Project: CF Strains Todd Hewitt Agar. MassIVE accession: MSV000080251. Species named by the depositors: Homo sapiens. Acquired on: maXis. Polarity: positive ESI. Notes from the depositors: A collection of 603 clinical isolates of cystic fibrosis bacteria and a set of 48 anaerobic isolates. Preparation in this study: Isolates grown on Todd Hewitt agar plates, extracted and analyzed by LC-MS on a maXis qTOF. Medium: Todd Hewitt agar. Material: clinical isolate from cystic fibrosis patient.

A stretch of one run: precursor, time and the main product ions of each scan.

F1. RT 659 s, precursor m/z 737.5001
145.0921 (22.2)
204.9853 (16.9)
216.1654 (17.8)
231.1591 (18.8)
242.2823 (17.8)
313.2176 (20.0)
385.2163 (16.6)
477.3144 (16.9)
537.5394 (16.2)
551.3384 (16.9)
553.3790 (16.2)
568.3793 (18.4)
623.4384 (22.2)
733.4775 (29.1)
733.9913 (25.6)
734.2961 (21.3)
734.9965 (20.9)
735.4550 (100.0)

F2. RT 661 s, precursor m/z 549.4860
88.0502 (6.7)
109.1011 (6.8)
165.1665 (7.9)
176.0288 (9.1)
200.8086 (7.4)
236.8729 (8.0)
263.2002 (15.0)
304.1161 (6.0)
312.1775 (7.1)
313.1815 (100.0)
314.1861 (7.5)
353.1429 (7.2)
354.1972 (6.4)
389.2727 (6.6)
391.0357 (6.0)
528.7400 (7.2)
547.3497 (6.1)
549.4819 (6.1)

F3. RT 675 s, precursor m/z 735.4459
123.0350 (15.2)
135.1054 (14.7)
177.1145 (16.0)
181.9810 (15.5)
200.1163 (19.9)
234.9281 (16.0)
261.1425 (15.7)
270.1233 (16.5)
286.9690 (14.7)
329.2639 (14.5)
386.9974 (14.5)
465.2911 (15.5)
497.2656 (23.9)
497.2966 (16.5)
498.2814 (21.4)
730.1915 (15.2)
733.5021 (28.9)
735.4393 (100.0)

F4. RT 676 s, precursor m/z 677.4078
87.0441 (15.9)
92.0455 (14.5)
98.9228 (15.2)
184.9837 (15.0)
191.1391 (13.8)
203.1312 (13.1)
204.9827 (15.5)
269.2521 (14.8)
283.2570 (14.1)
299.0282 (13.6)
325.2726 (18.5)
355.8909 (19.0)
357.0019 (13.8)
395.3726 (15.0)
409.0749 (14.8)
569.3141 (16.2)
664.4459 (13.6)
677.4114 (100.0)

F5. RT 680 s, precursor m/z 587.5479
105.0022 (5.8)
134.9988 (5.8)
148.9366 (6.1)
176.0621 (6.6)
201.0623 (6.8)
216.9154 (5.7)
250.8820 (5.0)
293.2054 (5.3)
301.3182 (4.8)
319.1455 (5.2)
339.2842 (4.9)
384.2883 (4.9)
441.7468 (4.8)
443.2145 (5.2)
489.2536 (4.7)
503.3317 (5.9)
539.5739 (6.2)
587.5474 (100.0)

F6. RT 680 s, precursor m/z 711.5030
120.9667 (11.3)
135.0051 (10.5)
145.0491 (11.3)
148.9948 (10.6)
197.1856 (10.5)
200.9591 (11.5)
360.0843 (12.2)
469.2889 (16.0)
470.2772 (18.8)
483.2843 (16.0)
549.4357 (14.9)
572.8954 (11.3)
585.3185 (12.1)
607.3573 (11.2)
647.4861 (10.8)
654.6381 (12.1)
708.4977 (15.2)
711.5010 (100.0)

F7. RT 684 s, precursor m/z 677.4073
87.0437 (16.6)
95.0870 (12.5)
133.1045 (13.1)
176.0616 (12.0)
181.0779 (12.0)
216.1268 (12.5)
270.9809 (17.7)
323.1665 (14.7)
334.8816 (12.9)
346.8607 (16.6)
371.1632 (12.3)
371.2092 (12.7)
392.8610 (14.4)
400.8011 (14.0)
473.2951 (13.8)
674.4368 (12.3)
675.4517 (12.5)
677.4091 (100.0)

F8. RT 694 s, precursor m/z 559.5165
87.1070 (11.3)
120.0022 (9.6)
135.0014 (9.4)
154.0032 (9.4)
158.9629 (9.4)
176.0636 (9.1)
226.9576 (13.9)
242.7961 (11.1)
278.3033 (10.1)
288.0679 (11.3)
371.3250 (10.6)
448.2759 (10.1)
457.2687 (15.1)
515.1023 (8.8)
515.2896 (8.8)
515.3241 (9.3)
557.4868 (13.4)
559.5140 (100.0)

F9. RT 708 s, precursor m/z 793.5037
138.0584 (8.6)
150.0645 (14.3)
158.9677 (7.1)
162.0495 (9.3)
200.1222 (9.3)
203.1369 (9.9)
226.9504 (9.0)
229.1418 (9.4)
300.9839 (8.0)
307.1506 (7.0)
496.2616 (9.1)
647.3149 (8.8)
725.5190 (100.0)
726.5164 (40.3)
727.5233 (14.6)
728.5228 (8.4)
747.5148 (7.5)
793.4957 (23.6)

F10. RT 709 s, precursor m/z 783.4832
87.0404 (15.2)
145.0907 (19.7)
176.0634 (25.6)
196.1098 (19.9)
233.1190 (14.3)
255.1606 (16.3)
270.9771 (27.2)
286.8247 (14.3)
322.1324 (19.4)
331.2224 (14.6)
469.2796 (15.5)
610.4385 (14.9)
654.6642 (19.1)
725.5211 (100.0)
726.5184 (96.9)
727.5235 (32.6)
779.6161 (15.5)
781.5211 (15.2)

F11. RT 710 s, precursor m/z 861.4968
45.9950 (13.8)
157.1028 (9.8)
157.1252 (14.8)
206.1230 (10.3)
260.7162 (10.5)
261.1689 (10.1)
274.2840 (9.9)
277.8401 (12.2)
625.5463 (12.5)
725.5208 (100.0)
726.5289 (31.5)
727.5265 (15.9)
728.4986 (11.0)
728.5387 (11.7)
746.6422 (10.3)
747.4836 (12.4)
755.6104 (10.5)
859.6753 (10.6)

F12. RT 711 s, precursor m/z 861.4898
132.0928 (13.5)
156.9501 (12.1)
175.1329 (12.5)
178.9922 (9.6)
273.0844 (10.2)
278.1834 (11.0)
278.8768 (12.3)
300.8794 (12.3)
316.2145 (11.7)
339.0381 (10.0)
379.7376 (14.5)
609.5085 (9.2)
625.4985 (13.1)
725.5142 (100.0)
726.5171 (58.1)
727.5154 (19.6)
793.5610 (11.9)
859.6178 (10.6)
